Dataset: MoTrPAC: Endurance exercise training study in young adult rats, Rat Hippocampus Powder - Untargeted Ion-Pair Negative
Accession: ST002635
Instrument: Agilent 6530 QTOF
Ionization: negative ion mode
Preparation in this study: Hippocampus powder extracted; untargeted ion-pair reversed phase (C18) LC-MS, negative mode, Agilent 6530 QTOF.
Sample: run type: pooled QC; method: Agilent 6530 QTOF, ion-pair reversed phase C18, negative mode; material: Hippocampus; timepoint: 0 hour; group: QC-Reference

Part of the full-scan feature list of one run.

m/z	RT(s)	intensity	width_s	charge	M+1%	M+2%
491.112	395	1.0e3	5	-	-	-
591.059	395	8.9e2	4	-	-	-
601.021	395	7.2e2	7	-	-	-
505.141	396	1.9e3	6	-	-	-
473.085	396	1.8e3	10	-	-	-
427.109	396	1.4e3	4	-	-	-
148.980	396	1.3e3	7	-	-	-
407.173	396	1.3e3	7	-	-	-
585.098	396	1.2e3	5	-	-	-
261.041	396	1.2e3	7	-	-	-
349.034	396	9.0e2	5	-	-	-
483.016	396	8.6e2	8	-	-	-
583.053	396	8.4e2	16	-	-	-
493.022	396	7.8e2	12	-	-	-
92.928	397	2.3e3	8	-	-	-
136.892	397	2.1e3	13	-	-	-
587.142	397	1.4e3	6	-	-	-
617.153	397	1.4e3	3	-	-	-
429.154	397	1.4e3	7	-	-	-
205.077	397	1.2e3	8	-	-	-
545.026	397	1.1e3	8	-	-	-
619.032	397	9.5e2	7	-	-	-
607.073	397	9.2e2	7	-	-	-
485.068	397	8.8e2	6	-	-	-
679.076	397	8.5e2	5	-	-	-
94.926	398	1.9e3	10	-	-	-
361.072	398	1.3e3	11	-	-	-
625.049	398	1.1e3	8	-	-	-
567.068	398	1.1e3	11	-	-	-
598.962	398	1.0e3	10	-	-	-
523.114	398	7.6e2	5	-	-	-
517.110	398	7.5e2	5	-	-	-
443.075	399	1.8e3	11	-	-	-
117.929	399	1.4e3	12	-	-	-
543.046	399	1.3e3	7	-	-	-
346.297	399	1.1e3	23	-	-	-
966.001	399	8.8e2	10	-	-	-
141.017	399	8.3e2	12	-	-	-
1037.933	400	2.4e3	19	1	39	-
525.078	400	1.4e3	11	-	-	-
215.054	400	1.1e3	5	-	-	-
604.976	400	9.9e2	7	-	-	-
643.056	400	8.2e2	5	-	-	-
449.091	401	1.1e3	9	-	-	-
631.030	401	9.0e2	7	-	-	-
535.005	401	8.3e2	14	-	-	-
610.995	401	7.5e2	7	-	-	-
405.098	402	1.2e3	8	-	-	-
498.981	402	8.8e2	10	-	-	-
648.964	402	7.5e2	8	-	-	-
480.985	403	1.5e3	17	-	-	-
956.980	403	1.2e3	12	-	-	-
587.004	403	1.2e3	7	-	-	-
498.987	403	1.2e3	9	-	-	-
672.975	403	8.5e2	9	-	-	-
662.982	403	8.3e2	5	-	-	-
505.003	404	2.1e3	9	-	-	-
463.012	404	1.7e3	10	-	-	-
514.985	404	1.3e3	7	-	-	-
171.007	405	2.5e3	7	-	-	-
483.023	405	1.3e3	21	-	-	-
477.010	405	1.2e3	24	-	-	-
395.004	405	1.1e3	12	-	-	-
521.033	406	1.3e3	7	-	-	-
543.010	406	1.0e3	22	-	-	-
603.033	406	8.1e2	5	-	-	-
565.060	407	2.3e3	5	-	-	-
445.048	407	2.2e3	6	-	-	-
555.071	407	1.9e3	9	-	-	-
467.022	407	1.7e3	25	-	-	-
429.041	407	1.6e3	6	-	-	-
587.033	407	1.5e3	7	-	-	-
681.105	407	1.4e3	8	-	-	-
161.000	407	1.3e3	8	-	-	-
559.009	407	1.3e3	19	-	-	-
464.990	407	1.2e3	34	-	-	-
595.093	407	1.0e3	7	-	-	-
489.040	407	1.0e3	11	-	-	-
449.121	407	9.2e2	6	-	-	-
503.003	407	9.2e2	6	-	-	-
263.007	407	7.9e2	5	-	-	-
655.022	407	7.7e2	7	-	-	-
469.060	408	2.8e3	7	-	-	-
349.081	408	2.7e3	6	-	-	-
683.143	408	2.3e3	4	1	38	-
511.050	408	2.2e3	12	-	-	-
701.116	408	2.1e3	5	-	-	-
387.058	408	2.0e3	8	-	-	-
423.066	408	1.9e3	5	-	-	-
391.035	408	1.8e3	7	-	-	-
637.076	408	1.7e3	7	-	-	-
439.029	408	1.6e3	5	-	-	-
553.041	408	1.5e3	7	-	-	-
593.053	408	1.5e3	14	-	-	-
725.129	408	1.5e3	4	-	-	-
434.347	408	1.4e3	4	-	-	-
491.026	408	1.3e3	7	-	-	-
549.095	408	1.3e3	5	-	-	-
551.057	408	1.2e3	9	-	-	-
507.068	408	1.2e3	6	-	-	-
